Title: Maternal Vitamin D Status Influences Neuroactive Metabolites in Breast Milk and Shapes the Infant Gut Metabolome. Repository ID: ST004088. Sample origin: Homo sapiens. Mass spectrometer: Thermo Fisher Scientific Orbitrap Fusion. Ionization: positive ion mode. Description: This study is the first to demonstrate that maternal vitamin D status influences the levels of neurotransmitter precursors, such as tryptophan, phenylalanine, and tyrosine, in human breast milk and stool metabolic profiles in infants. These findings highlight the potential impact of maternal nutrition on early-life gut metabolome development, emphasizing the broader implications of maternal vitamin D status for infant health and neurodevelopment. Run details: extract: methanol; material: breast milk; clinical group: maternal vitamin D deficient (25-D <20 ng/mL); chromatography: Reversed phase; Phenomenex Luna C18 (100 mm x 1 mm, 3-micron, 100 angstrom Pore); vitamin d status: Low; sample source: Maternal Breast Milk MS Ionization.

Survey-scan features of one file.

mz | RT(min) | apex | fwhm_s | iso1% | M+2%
170.039 | 2.99 | 1.1e4 | 7 | - | -
215.128 | 3.00 | 1.2e4 | 472 | - | -
369.086 | 3.01 | 1.3e4 | 45 | - | -
511.151 | 3.02 | 2.8e4 | 8 | - | -
371.231 | 3.07 | 1.4e4 | 6 | - | -
191.039 | 3.08 | 2.5e4 | 38 | - | -
218.139 | 3.08 | 2.2e4 | 15 | - | -
371.262 | 3.08 | 2.1e4 | 14 | - | -
200.044 | 3.09 | 1.6e4 | 63 | - | -
221.536 | 3.11 | 1.6e4 | 45 | - | -
219.538 | 3.11 | 1.4e4 | 39 | - | -
200.025 | 3.12 | 1.9e4 | 36 | - | -
339.070 | 3.14 | 4.6e4 | 16 | - | -
190.020 | 3.14 | 2.5e4 | 26 | - | -
512.197 | 3.14 | 8.2e4 | 16 | 29 | -
371.364 | 3.16 | 2.3e4 | 5 | - | -
434.301 | 3.16 | 1.3e4 | 12 | - | -
380.254 | 3.16 | 1.2e4 | 14 | - | -
371.402 | 3.17 | 1.8e4 | 44 | - | -
156.102 | 3.17 | 1.3e4 | 435 | - | -
542.141 | 3.17 | 2.8e4 | 29 | 39 | -
371.585 | 3.17 | 1.9e4 | 24 | - | -
443.112 | 3.17 | 1.3e4 | 50 | 46 | -
369.319 | 3.17 | 1.2e4 | 8 | - | -
524.197 | 3.18 | 6.3e4 | 14 | - | -
362.097 | 3.18 | 4.1e4 | 34 | 26 | -
533.154 | 3.18 | 1.7e4 | 30 | - | -
136.076 | 3.21 | 4.1e4 | 22 | - | -
147.044 | 3.21 | 1.4e4 | 22 | - | -
165.055 | 3.22 | 3.7e4 | 16 | - | -
220.539 | 3.22 | 3.4e4 | 49 | - | -
192.979 | 3.23 | 1.6e4 | 51 | - | -
243.123 | 3.24 | 1.1e4 | 144 | - | -
372.304 | 3.25 | 2.3e4 | 15 | - | -
525.200 | 3.25 | 1.4e4 | 12 | - | -
183.085 | 3.25 | 1.7e4 | 14 | - | -
370.585 | 3.26 | 5.2e4 | 35 | - | -
371.364 | 3.26 | 2.3e4 | 4 | - | -
372.582 | 3.26 | 1.4e4 | 9 | - | -
542.642 | 3.26 | 1.3e4 | 25 | - | -
541.140 | 3.27 | 4.7e4 | 31 | 44 | -
210.533 | 3.28 | 4.1e4 | 38 | - | -
487.037 | 3.28 | 1.2e4 | 116 | - | -
185.081 | 3.31 | 1.7e4 | 421 | - | -
371.353 | 3.32 | 1.3e4 | 9 | - | -
433.019 | 3.35 | 1.2e4 | 25 | - | -
169.052 | 3.37 | 1.1e4 | 7 | - | -
369.319 | 3.37 | 1.5e4 | 5 | - | -
502.410 | 3.37 | 1.4e4 | 16 | - | -
110.060 | 3.39 | 3.6e4 | 3 | - | -
371.340 | 3.39 | 2.8e4 | 15 | - | -
474.218 | 3.40 | 3.9e4 | 13 | 24 | -
371.231 | 3.40 | 1.4e4 | 12 | - | -
434.301 | 3.41 | 1.2e4 | 7 | - | -
229.143 | 3.43 | 1.5e4 | 120 | - | -
371.262 | 3.46 | 2.0e4 | 6 | - | -
169.052 | 3.46 | 1.2e4 | 5 | - | -
332.562 | 3.47 | 2.2e4 | 15 | - | -
194.081 | 3.48 | 1.3e4 | 117 | - | -
287.052 | 3.51 | 1.6e4 | 24 | - | -
588.061 | 3.53 | 4.3e4 | 29 | - | -
369.319 | 3.53 | 1.2e4 | 10 | - | -
242.982 | 3.53 | 3.2e4 | 28 | - | -
544.071 | 3.53 | 1.8e4 | 21 | - | -
292.954 | 3.53 | 1.5e4 | 25 | - | -
193.034 | 3.55 | 2.6e4 | 21 | - | -
371.365 | 3.55 | 2.4e4 | 7 | - | -
371.267 | 3.55 | 2.0e4 | 4 | - | -
157.013 | 3.56 | 1.8e4 | 24 | - | -
215.016 | 3.56 | 1.6e4 | 17 | - | -
226.056 | 3.56 | 1.1e4 | 24 | - | -
139.003 | 3.58 | 2.1e4 | 20 | - | -
169.052 | 3.58 | 1.3e4 | 23 | - | -
589.068 | 3.58 | 3.8e4 | 31 | - | -
175.024 | 3.58 | 3.5e4 | 22 | - | -
591.069 | 3.58 | 1.6e4 | 26 | - | -
129.018 | 3.59 | 4.9e4 | 23 | - | -
201.956 | 3.59 | 1.9e4 | 24 | - | -
371.288 | 3.59 | 1.9e4 | 11 | - | -
292.959 | 3.59 | 1.6e4 | 22 | - | -
371.231 | 3.59 | 1.5e4 | 7 | - | -
380.253 | 3.60 | 1.2e4 | 28 | - | -
437.972 | 3.61 | 3.0e4 | 21 | - | -
210.061 | 3.63 | 3.4e4 | 18 | - | -
147.029 | 3.63 | 3.2e4 | 23 | - | -
371.368 | 3.63 | 2.4e4 | 2 | - | -
287.980 | 3.63 | 3.2e4 | 31 | - | -
289.980 | 3.65 | 1.6e4 | 31 | - | -
219.966 | 3.66 | 2.4e4 | 28 | - | -
371.370 | 3.68 | 1.6e4 | 2 | - | -
289.956 | 3.68 | 1.3e4 | 26 | - | -
406.325 | 3.68 | 1.2e4 | 22 | - | -
371.301 | 3.71 | 9.2e4 | 3 | - | -
371.348 | 3.72 | 1.6e4 | 14 | - | -
371.301 | 3.77 | 9.0e4 | 9 | - | -
371.365 | 3.79 | 2.3e4 | 13 | - | -
371.293 | 3.79 | 2.0e4 | 2 | - | -
380.253 | 3.80 | 1.2e4 | 31 | - | -
434.301 | 3.81 | 1.2e4 | 20 | - | -
201.149 | 3.81 | 1.2e4 | 397 | - | -
369.319 | 3.82 | 1.7e4 | 8 | - | -
371.227 | 3.87 | 1.5e4 | 15 | - | -
245.077 | 3.90 | 2.1e4 | 19 | - | -
241.107 | 3.90 | 1.4e4 | 341 | - | -
587.192 | 3.90 | 1.2e4 | 19 | - | -
113.035 | 3.90 | 3.4e4 | 23 | - | -
371.370 | 3.92 | 1.1e4 | 4 | - | -
371.337 | 3.93 | 4.1e4 | 25 | - | -
201.112 | 3.93 | 1.4e4 | 363 | - | -
372.302 | 3.94 | 2.4e4 | 10 | - | -
404.345 | 3.94 | 1.2e4 | 16 | - | -
223.133 | 3.98 | 1.4e4 | 381 | - | -
279.232 | 3.98 | 1.2e4 | 356 | - | -
371.364 | 4.01 | 2.3e4 | 3 | - | -
371.263 | 4.04 | 2.5e4 | 14 | - | -
149.096 | 4.04 | 1.2e4 | 298 | - | -
167.143 | 4.06 | 1.5e4 | 416 | - | -
371.366 | 4.07 | 2.1e4 | 9 | - | -
404.345 | 4.07 | 1.3e4 | 29 | - | -
219.174 | 4.07 | 1.2e4 | 231 | - | -
371.344 | 4.09 | 2.0e4 | 9 | - | -
371.289 | 4.09 | 2.0e4 | 9 | - | -
219.123 | 4.09 | 1.3e4 | 220 | - | -
169.052 | 4.10 | 1.4e4 | 16 | - | -
369.319 | 4.12 | 1.3e4 | 8 | - | -
372.302 | 4.13 | 2.2e4 | 21 | - | -
434.300 | 4.13 | 1.3e4 | 3 | - | -
191.039 | 4.13 | 1.2e4 | 35 | - | -
371.399 | 4.16 | 1.6e4 | 10 | - | -
269.211 | 4.17 | 1.5e4 | 313 | - | -
371.229 | 4.20 | 1.8e4 | 31 | - | -
371.301 | 4.22 | 9.4e4 | 9 | - | -
371.349 | 4.23 | 2.0e4 | 9 | - | -
171.102 | 4.24 | 2.8e4 | 360 | - | -
371.262 | 4.24 | 2.0e4 | 4 | - | -
253.216 | 4.27 | 1.2e4 | 383 | - | -
371.352 | 4.28 | 1.3e4 | 3 | - | -
169.052 | 4.31 | 1.4e4 | 12 | - | -
371.363 | 4.32 | 1.5e4 | 3 | - | -
433.019 | 4.34 | 1.5e4 | 118 | - | -
169.052 | 4.35 | 1.3e4 | 12 | - | -
380.254 | 4.40 | 1.3e4 | 36 | - | -
280.162 | 4.41 | 1.5e4 | 475 | - | -
371.397 | 4.42 | 1.2e4 | 4 | - | -
434.882 | 4.43 | 1.7e4 | 312 | - | -
278.183 | 4.44 | 1.2e4 | 190 | - | -
406.325 | 4.45 | 1.4e4 | 41 | - | -
371.401 | 4.47 | 1.8e4 | 5 | - | -
371.370 | 4.47 | 1.5e4 | 8 | - | -
371.229 | 4.49 | 1.7e4 | 18 | - | -
135.080 | 4.49 | 1.3e4 | 244 | - | -
371.348 | 4.50 | 1.4e4 | 9 | - | -
372.304 | 4.54 | 2.4e4 | 13 | - | -
428.891 | 4.55 | 2.3e4 | 392 | - | -
239.164 | 4.57 | 1.4e4 | 322 | - | -
149.081 | 4.59 | 1.4e4 | 344 | - | -
636.720 | 4.60 | 2.0e4 | 20 | - | -
647.230 | 4.62 | 2.0e4 | 20 | - | -
217.107 | 4.64 | 2.9e4 | 449 | - | -
371.226 | 4.64 | 1.3e4 | 7 | - | -
371.264 | 4.65 | 2.2e4 | 13 | - | -
371.363 | 4.65 | 2.2e4 | 4 | - | -
292.103 | 4.65 | 1.6e4 | 23 | - | -
371.379 | 4.65 | 1.3e4 | 6 | - | -
371.251 | 4.65 | 1.2e4 | 4 | - | -
371.354 | 4.65 | 1.4e4 | 5 | - | -
637.222 | 4.65 | 1.2e4 | 29 | - | -
281.175 | 4.66 | 1.2e4 | 409 | - | -
380.254 | 4.67 | 1.2e4 | 14 | - | -
646.728 | 4.68 | 5.0e4 | 27 | - | -
371.401 | 4.68 | 1.5e4 | 23 | - | -
434.301 | 4.72 | 1.3e4 | 5 | - | -
372.304 | 4.73 | 2.2e4 | 7 | - | -
169.051 | 4.73 | 1.4e4 | 6 | - | -
221.092 | 4.73 | 1.2e4 | 20 | - | -
255.123 | 4.75 | 1.2e4 | 401 | - | -
371.348 | 4.76 | 1.5e4 | 4 | - | -
404.345 | 4.78 | 1.3e4 | 18 | - | -
169.052 | 4.78 | 1.2e4 | 9 | - | -
159.102 | 4.79 | 1.2e4 | 327 | - | -
167.070 | 4.80 | 1.4e4 | 321 | - | -
187.133 | 4.81 | 1.3e4 | 348 | - | -
371.362 | 4.81 | 1.8e4 | 9 | - | -
371.337 | 4.85 | 4.0e4 | 9 | - | -
369.319 | 4.88 | 1.4e4 | 4 | - | -
371.228 | 4.89 | 1.5e4 | 7 | - | -
371.260 | 4.89 | 1.3e4 | 3 | - | -
380.252 | 4.89 | 1.2e4 | 26 | - | -
434.301 | 4.91 | 1.2e4 | 15 | - | -
371.371 | 4.92 | 1.3e4 | 4 | - | -
371.404 | 4.92 | 1.1e4 | 5 | - | -
169.052 | 4.96 | 1.2e4 | 7 | - | -
209.117 | 4.97 | 1.6e4 | 441 | - | -
183.174 | 4.99 | 1.2e4 | 275 | - | -
257.100 | 5.00 | 1.3e4 | 353 | - | -
239.113 | 5.01 | 1.8e4 | 317 | - | -
253.143 | 5.01 | 1.6e4 | 418 | - | -
371.284 | 5.04 | 1.6e4 | 6 | - | -
371.365 | 5.05 | 2.3e4 | 8 | - | -
593.156 | 5.06 | 1.7e4 | 497 | - | -
369.319 | 5.07 | 1.7e4 | 6 | - | -
371.226 | 5.07 | 1.6e4 | 13 | - | -
371.267 | 5.08 | 2.5e4 | 4 | - | -
371.352 | 5.08 | 1.7e4 | 7 | - | -
169.052 | 5.08 | 1.2e4 | 6 | - | -
371.358 | 5.09 | 1.3e4 | 6 | - | -
371.264 | 5.10 | 2.8e4 | 3 | - | -
372.304 | 5.10 | 2.6e4 | 21 | - | -
136.953 | 5.12 | 4.5e4 | 250 | - | -
173.081 | 5.13 | 2.0e4 | 458 | - | -
371.366 | 5.13 | 2.0e4 | 7 | - | -
371.289 | 5.13 | 1.9e4 | 3 | - | -
371.401 | 5.14 | 1.9e4 | 16 | - | -
169.052 | 5.15 | 1.4e4 | 5 | - | -
447.117 | 5.16 | 1.5e4 | 222 | - | -
371.293 | 5.17 | 3.1e4 | 8 | - | -
189.112 | 5.18 | 1.2e4 | 202 | - | -
211.097 | 5.19 | 1.4e4 | 303 | - | -
380.255 | 5.22 | 1.2e4 | 22 | - | -
402.297 | 5.23 | 1.8e4 | 185 | - | -
175.096 | 5.23 | 1.4e4 | 322 | - | -
371.341 | 5.24 | 2.7e4 | 4 | - | -
371.364 | 5.25 | 2.6e4 | 2 | - | -
371.230 | 5.26 | 1.6e4 | 13 | - | -
169.052 | 5.30 | 1.4e4 | 11 | - | -
371.260 | 5.31 | 1.4e4 | 3 | - | -
371.345 | 5.32 | 2.0e4 | 8 | - | -
371.401 | 5.33 | 1.6e4 | 15 | - | -
371.226 | 5.34 | 1.7e4 | 6 | - | -
371.303 | 5.38 | 5.2e4 | 6 | 40 | -
116.107 | 5.38 | 2.1e4 | 6 | - | -
140.996 | 5.38 | 1.8e4 | 273 | - | -
181.159 | 5.39 | 1.5e4 | 339 | - | -
371.281 | 5.39 | 1.2e4 | 5 | - | -
434.301 | 5.40 | 1.2e4 | 27 | - | -
113.096 | 5.44 | 1.2e4 | 347 | - | -
169.052 | 5.46 | 1.2e4 | 13 | - | -
153.956 | 5.48 | 1.2e4 | 205 | - | -
181.951 | 5.53 | 1.5e4 | 171 | - | -
371.365 | 5.57 | 2.0e4 | 7 | - | -
163.965 | 5.60 | 1.8e4 | 209 | - | -
371.401 | 5.63 | 1.7e4 | 15 | - | -
255.195 | 5.64 | 1.2e4 | 452 | - | -
371.280 | 5.64 | 1.7e4 | 7 | - | -
253.180 | 5.65 | 1.4e4 | 484 | - | -
371.357 | 5.66 | 1.3e4 | 7 | - | -
372.304 | 5.67 | 2.5e4 | 16 | - | -
171.014 | 5.69 | 1.8e4 | 333 | - | -
371.377 | 5.69 | 1.6e4 | 4 | - | -
225.185 | 5.70 | 1.3e4 | 432 | - | -
169.052 | 5.70 | 1.2e4 | 14 | - | -
371.228 | 5.71 | 1.8e4 | 13 | - | -
371.348 | 5.73 | 1.5e4 | 14 | - | -
371.304 | 5.75 | 6.3e4 | 2 | - | -
135.945 | 5.75 | 3.0e4 | 211 | - | -
273.185 | 5.75 | 1.2e4 | 161 | - | -
116.972 | 5.78 | 4.1e4 | 389 | - | -
380.255 | 5.79 | 1.2e4 | 52 | - | -
163.940 | 5.82 | 5.4e4 | 237 | - | -
371.363 | 5.83 | 1.7e4 | 5 | - | -
520.138 | 5.83 | 1.4e4 | 269 | - | -
371.401 | 5.85 | 1.6e4 | 7 | - | -
369.319 | 5.87 | 1.4e4 | 37 | - | -
169.052 | 5.88 | 1.3e4 | 6 | - | -
172.097 | 5.88 | 1.2e4 | 455 | - | -
371.227 | 5.89 | 1.6e4 | 4 | - | -
153.066 | 5.91 | 3.3e4 | 19 | - | -
169.051 | 5.91 | 1.2e4 | 5 | - | -
371.300 | 5.92 | 9.9e4 | 10 | 21 | -
122.060 | 5.94 | 1.2e4 | 414 | - | -
371.262 | 5.94 | 1.8e4 | 2 | - | -
140.962 | 5.94 | 1.6e4 | 165 | - | -
371.402 | 5.96 | 1.4e4 | 4 | - | -
371.354 | 5.96 | 1.3e4 | 10 | - | -
169.051 | 5.97 | 1.2e4 | 8 | - | -
371.281 | 6.01 | 1.1e4 | 4 | - | -
372.303 | 6.02 | 2.4e4 | 8 | - | -
192.066 | 6.05 | 1.3e4 | 48 | - | -
148.069 | 6.05 | 1.2e4 | 340 | - | -
371.401 | 6.09 | 1.5e4 | 12 | - | -
371.349 | 6.11 | 1.4e4 | 19 | - | -
169.052 | 6.11 | 1.2e4 | 11 | - | -
371.251 | 6.14 | 1.3e4 | 9 | - | -
186.185 | 6.15 | 2.7e4 | 3 | - | -
371.228 | 6.17 | 1.7e4 | 17 | - | -
371.264 | 6.19 | 2.5e4 | 10 | - | -
371.361 | 6.19 | 1.5e4 | 4 | - | -
118.967 | 6.20 | 1.7e4 | 272 | - | -
159.969 | 6.21 | 9.4e4 | 370 | - | -
371.283 | 6.21 | 1.3e4 | 9 | - | -
471.240 | 6.21 | 1.3e4 | 147 | - | -
161.970 | 6.23 | 3.7e4 | 295 | - | -
371.401 | 6.23 | 1.7e4 | 6 | - | -
169.050 | 6.25 | 1.2e4 | 11 | - | -
183.051 | 6.26 | 3.2e4 | 17 | - | -
371.229 | 6.26 | 1.6e4 | 7 | - | -
371.365 | 6.27 | 2.1e4 | 11 | - | -
371.402 | 6.32 | 1.5e4 | 9 | - | -
223.116 | 6.32 | 1.1e4 | 54 | - | -
371.304 | 6.35 | 7.5e4 | 5 | 37 | -
371.341 | 6.37 | 2.2e4 | 3 | - | -
371.284 | 6.40 | 1.5e4 | 11 | - | -
371.228 | 6.41 | 1.6e4 | 18 | - | -
371.404 | 6.43 | 1.4e4 | 5 | - | -
214.107 | 6.44 | 1.4e4 | 428 | - | -
369.319 | 6.47 | 1.7e4 | 8 | - | -
371.399 | 6.51 | 1.6e4 | 5 | - | -
156.138 | 6.51 | 1.1e4 | 19 | - | -
371.300 | 6.52 | 8.1e4 | 3 | - | -
371.401 | 6.55 | 1.5e4 | 4 | - | -
372.333 | 6.56 | 1.3e4 | 3 | - | -
134.045 | 6.56 | 1.5e4 | 274 | - | -
371.370 | 6.57 | 1.3e4 | 4 | - | -
169.052 | 6.59 | 1.2e4 | 10 | - | -
371.301 | 6.59 | 9.5e4 | 8 | 23 | -
371.292 | 6.62 | 1.9e4 | 8 | - | -
371.283 | 6.67 | 1.4e4 | 4 | - | -
372.303 | 6.68 | 2.1e4 | 2 | - | -
371.231 | 6.69 | 1.5e4 | 5 | - | -
149.060 | 6.71 | 1.8e4 | 328 | - | -
167.090 | 6.73 | 3.4e4 | 16 | - | -
369.319 | 6.80 | 1.6e4 | 6 | - | -
371.364 | 6.83 | 2.7e4 | 5 | - | -
371.268 | 6.83 | 1.6e4 | 8 | - | -
169.052 | 6.83 | 1.3e4 | 17 | - | -
232.154 | 6.85 | 9.7e4 | 20 | 13 | -
372.303 | 6.87 | 1.6e4 | 2 | - | -
182.067 | 6.87 | 1.5e4 | 15 | - | -
371.348 | 6.89 | 1.8e4 | 17 | - | -
371.303 | 6.92 | 7.0e4 | 4 | 35 | -
371.337 | 6.97 | 3.8e4 | 7 | - | -
371.352 | 6.98 | 1.2e4 | 7 | - | -
371.263 | 6.99 | 2.0e4 | 9 | - | -
371.368 | 7.00 | 1.8e4 | 2 | - | -
372.300 | 7.01 | 1.8e4 | 69 | - | -
371.400 | 7.03 | 1.5e4 | 13 | - | -
371.283 | 7.06 | 1.5e4 | 6 | - | -
371.366 | 7.17 | 2.2e4 | 11 | - | -
169.052 | 7.19 | 1.1e4 | 10 | - | -
371.367 | 7.22 | 1.8e4 | 5 | - | -
139.963 | 7.23 | 1.9e4 | 298 | - | -
369.318 | 7.26 | 1.4e4 | 8 | - | -
371.358 | 7.29 | 1.3e4 | 7 | - | -
371.275 | 7.29 | 1.1e4 | 5 | - | -
371.344 | 7.30 | 2.2e4 | 6 | - | -
371.303 | 7.33 | 5.3e4 | 3 | - | -
371.288 | 7.38 | 2.4e4 | 2 | - | -
371.362 | 7.38 | 2.4e4 | 7 | - | -
372.303 | 7.44 | 1.5e4 | 2 | - | -
371.230 | 7.44 | 1.4e4 | 8 | - | -
371.364 | 7.50 | 2.7e4 | 7 | - | -
372.303 | 7.50 | 1.9e4 | 3 | - | -
371.341 | 7.51 | 2.3e4 | 10 | - | -
377.325 | 7.56 | 1.2e4 | 11 | - | -
371.263 | 7.58 | 2.3e4 | 23 | - | -
372.304 | 7.59 | 2.1e4 | 12 | - | -
371.228 | 7.59 | 1.4e4 | 10 | - | -
371.403 | 7.61 | 1.7e4 | 2 | - | -
371.267 | 7.61 | 1.5e4 | 10 | - | -
371.400 | 7.63 | 1.8e4 | 19 | - | -
429.384 | 7.63 | 1.2e4 | 521 | - | -
371.336 | 7.65 | 3.4e4 | 9 | - | -
371.225 | 7.65 | 1.2e4 | 3 | - | -
371.229 | 7.68 | 1.5e4 | 8 | - | -
371.262 | 7.70 | 2.0e4 | 13 | - | -
369.319 | 7.74 | 1.4e4 | 17 | - | -
371.366 | 7.74 | 2.2e4 | 15 | - | -
371.301 | 7.78 | 8.4e4 | 9 | - | -
371.288 | 7.80 | 2.2e4 | 3 | - | -
372.304 | 7.81 | 2.4e4 | 6 | - | -
371.228 | 7.82 | 1.5e4 | 12 | - | -
371.401 | 7.89 | 1.4e4 | 17 | - | -
371.369 | 7.90 | 1.8e4 | 3 | - | -
371.337 | 7.90 | 3.5e4 | 25 | - | -
371.364 | 7.96 | 1.8e4 | 2 | - | -
371.264 | 8.00 | 1.8e4 | 6 | - | -
371.345 | 8.04 | 2.2e4 | 3 | - | -
220.538 | 8.05 | 2.5e4 | 4 | - | -
372.303 | 8.08 | 2.1e4 | 7 | - | -
371.228 | 8.08 | 1.5e4 | 7 | - | -
357.213 | 8.11 | 2.3e4 | 14 | - | -
371.301 | 8.14 | 9.6e4 | 10 | 23 | -
147.076 | 8.15 | 2.1e4 | 187 | - | -
371.366 | 8.16 | 2.3e4 | 16 | - | -
298.115 | 8.21 | 2.4e4 | 14 | - | -
133.076 | 8.22 | 1.4e4 | 17 | - | -
371.401 | 8.23 | 1.5e4 | 9 | - | -
371.368 | 8.25 | 1.8e4 | 5 | - | -
371.232 | 8.25 | 1.4e4 | 10 | - | -
118.050 | 8.26 | 1.3e4 | 243 | - | -
371.357 | 8.27 | 1.2e4 | 9 | - | -
371.364 | 8.30 | 1.4e4 | 8 | - | -
369.319 | 8.30 | 1.7e4 | 10 | - | -
371.267 | 8.36 | 1.6e4 | 3 | - | -
371.229 | 8.38 | 1.5e4 | 35 | - | -
271.075 | 8.46 | 2.8e4 | 13 | - | -
460.363 | 8.46 | 2.4e4 | 353 | - | -
372.303 | 8.46 | 2.2e4 | 13 | - | -
371.401 | 8.46 | 1.5e4 | 31 | - | -
371.369 | 8.49 | 1.3e4 | 9 | - | -
